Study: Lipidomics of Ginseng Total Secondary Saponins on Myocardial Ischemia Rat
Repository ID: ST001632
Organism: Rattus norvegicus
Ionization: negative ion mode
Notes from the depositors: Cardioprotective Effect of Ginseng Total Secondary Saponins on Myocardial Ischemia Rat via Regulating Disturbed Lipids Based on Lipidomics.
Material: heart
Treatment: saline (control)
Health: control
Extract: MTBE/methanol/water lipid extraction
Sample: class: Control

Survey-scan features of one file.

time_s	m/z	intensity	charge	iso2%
734	885.547	3.0e6	1	13
734	442.774	9.5e4	2	-
734	773.580	3.8e4	1	-
735	861.549	3.1e5	1	14
736	762.506	6.9e5	1	9
736	776.544	5.8e4	1	-
736	815.505	2.8e4	1	-
737	747.516	5.4e6	1	9
737	748.572	1.7e4	-	-
738	826.559	1.9e6	1	12
738	894.548	2.5e4	1	-
738	766.538	1.9e4	-	-
739	413.280	8.5e4	2	-
739	788.523	1.8e5	1	10
741	802.558	2.4e6	1	10
741	852.575	3.1e5	1	14
741	401.280	9.1e4	2	-
741	870.547	2.8e4	1	-
741	401.285	2.0e4	2	-
742	848.544	5.5e4	1	11
743	810.528	7.2e4	1	12
744	828.574	1.4e6	1	12
744	414.287	5.5e4	2	-
744	896.563	2.0e4	1	-
745	738.506	6.5e5	1	9
745	764.543	2.1e4	1	-
745	806.494	1.5e4	-	-
746	773.532	7.2e4	1	-
746	776.522	4.6e4	1	-
747	786.528	4.4e4	1	-
747	790.559	2.7e4	1	-
748	764.522	6.3e5	1	9
748	714.507	4.5e5	1	11
748	840.575	1.5e5	1	11
748	782.494	1.9e4	1	-
750	774.527	1.7e5	1	-
750	812.580	4.0e4	1	-
751	878.589	1.0e6	1	14
751	740.522	9.8e5	1	10
751	816.575	2.1e5	1	13
751	824.543	1.4e5	1	8
751	439.295	3.9e4	2	-
751	808.510	3.7e4	1	-
751	946.578	2.7e4	1	-
751	887.565	2.2e4	1	21
752	812.544	3.8e4	1	9
752	778.536	1.6e4	1	-
753	800.543	7.4e4	1	-
753	836.544	2.0e4	1	-
753	842.591	1.7e4	1	-
754	778.558	1.0e6	1	9
754	775.596	3.2e5	1	10
754	752.523	5.9e4	1	-
754	846.547	3.3e4	1	-
755	872.563	2.6e4	1	-
755	858.525	2.3e4	1	-
756	804.574	1.8e6	1	9
756	790.537	1.1e6	1	11
756	880.607	1.2e5	1	17
757	402.287	7.1e4	2	-
757	801.611	3.4e4	1	-
758	922.578	2.8e4	1	-
759	854.589	3.6e6	1	11
759	427.295	1.2e5	2	-
759	427.301	3.0e4	2	-
760	415.294	3.9e4	-	-
761	838.559	3.5e4	1	-
761	582.510	3.1e4	1	-
761	790.518	3.0e4	1	13
762	728.523	1.9e4	1	-
763	830.589	4.3e6	1	10
763	415.295	1.5e5	2	-
763	415.300	3.5e4	2	-
763	770.569	2.0e4	1	-
764	690.507	6.9e4	1	-
764	898.578	5.7e4	1	12
767	792.554	1.9e5	-	-
767	775.548	4.9e4	1	-
767	716.486	2.5e4	-	-
768	856.607	8.9e4	1	-
768	716.506	4.2e4	1	11
768	784.510	3.9e4	1	-
768	834.526	2.8e4	1	-
769	716.489	4.3e4	-	-
769	818.591	2.6e4	1	-
769	767.503	2.5e4	1	-
770	766.537	4.0e6	1	10
770	868.607	4.3e4	1	-
770	804.553	3.4e4	1	-
771	716.522	2.6e6	1	8
771	788.544	8.4e4	1	-
771	717.494	1.8e4	-	-
772	742.537	3.6e6	1	9
773	792.553	4.3e5	1	11
773	844.606	8.3e4	1	12
773	752.558	3.2e4	1	-
773	790.596	1.8e4	1	-
774	768.554	2.0e5	1	12
774	780.553	1.7e5	1	-
774	810.525	4.8e4	1	-
774	818.569	4.6e4	1	-
774	815.627	2.7e4	-	-
774	778.574	2.7e4	-	-
775	806.590	3.7e5	1	10
775	807.537	2.8e4	1	-
775	730.538	1.8e4	-	-
775	740.491	1.7e4	-	-
776	962.678	1.1e5	1	18
776	416.308	1.9e4	2	-
777	832.604	2.7e6	1	11
777	794.569	2.9e5	1	11
777	416.303	1.2e5	2	-
777	882.622	7.0e4	1	-
777	772.584	1.8e4	-	-
778	756.554	6.4e4	1	-
778	988.693	2.6e4	1	-
779	803.626	6.9e5	1	12
779	1185.734	3.4e5	-	-
779	900.593	7.4e4	1	13
779	401.813	2.9e4	2	-
780	855.657	2.2e5	1	11
780	858.621	2.2e5	1	13
780	1185.686	5.9e4	1	24
780	871.614	3.8e4	1	-
781	829.642	4.1e5	1	15
781	414.821	1.7e4	-	-
782	1186.737	2.2e5	1	-
782	610.540	1.5e5	1	-
782	718.538	6.9e4	1	-
782	897.629	2.7e4	1	-
782	592.363	2.2e4	2	-
783	636.556	1.5e5	-	-
783	820.584	2.1e4	1	-
784	744.552	1.0e6	1	8
784	812.540	5.2e4	1	-
784	802.558	1.9e4	1	-
785	976.693	4.0e4	1	-
786	770.568	1.4e5	1	10
786	846.621	8.8e4	1	15
786	884.637	2.1e4	-	-
786	838.557	1.5e4	1	-
787	1002.708	2.9e4	1	22
787	792.611	2.4e4	1	-
788	817.642	2.9e5	1	12
788	637.559	5.7e4	-	-
788	612.556	2.1e4	-	-
788	688.587	2.0e4	1	-
789	885.629	3.6e4	1	-
789	780.590	2.7e4	1	-
790	624.556	7.7e4	1	7
791	843.657	4.4e5	1	13
791	733.541	1.3e5	1	12
791	911.646	6.8e4	1	19
791	863.483	3.3e4	1	-
791	421.829	1.5e4	2	-
792	689.535	2.5e5	1	10
792	639.519	1.2e5	1	6
792	796.585	4.1e4	1	-
792	758.569	3.4e4	1	-
792	732.545	2.9e4	-	-
792	872.616	2.8e4	1	23
792	822.601	2.1e4	1	-
792	834.525	1.6e4	1	-
793	650.572	1.5e5	1	8
793	747.517	8.7e4	1	10
793	834.622	5.3e4	1	13
793	790.538	4.7e4	1	-
793	679.506	3.5e4	1	25
793	682.530	2.7e4	-	-
793	846.600	2.3e4	1	-
793	676.587	2.2e4	-	-
794	683.526	1.1e5	1	-
794	1188.752	4.7e4	1	-
794	1058.696	4.1e4	1	-
794	665.535	3.4e4	1	-
794	944.703	2.7e4	1	-
795	990.708	3.7e5	1	20
795	860.637	9.9e4	1	18
795	1016.725	9.6e4	1	25
795	1199.750	2.8e4	-	-
798	831.657	1.7e6	1	11
798	899.645	2.9e5	1	14
798	415.829	7.0e4	2	-
798	821.629	2.1e4	1	23
798	771.637	1.9e4	1	-
798	847.645	1.6e4	-	-
799	857.673	1.2e6	1	12
799	428.837	5.0e4	2	-
799	709.542	2.9e4	1	-
799	967.634	2.7e4	1	-
799	915.619	2.4e4	1	-
799	848.648	2.1e4	1	-
799	886.653	1.9e4	1	-
799	941.635	1.6e4	1	-
799	912.669	1.6e4	-	-
799	638.572	7.9e5	1	7
799	925.661	1.4e5	1	12
799	592.567	4.5e4	1	-
799	844.606	2.9e4	1	-
799	883.689	1.7e4	1	-
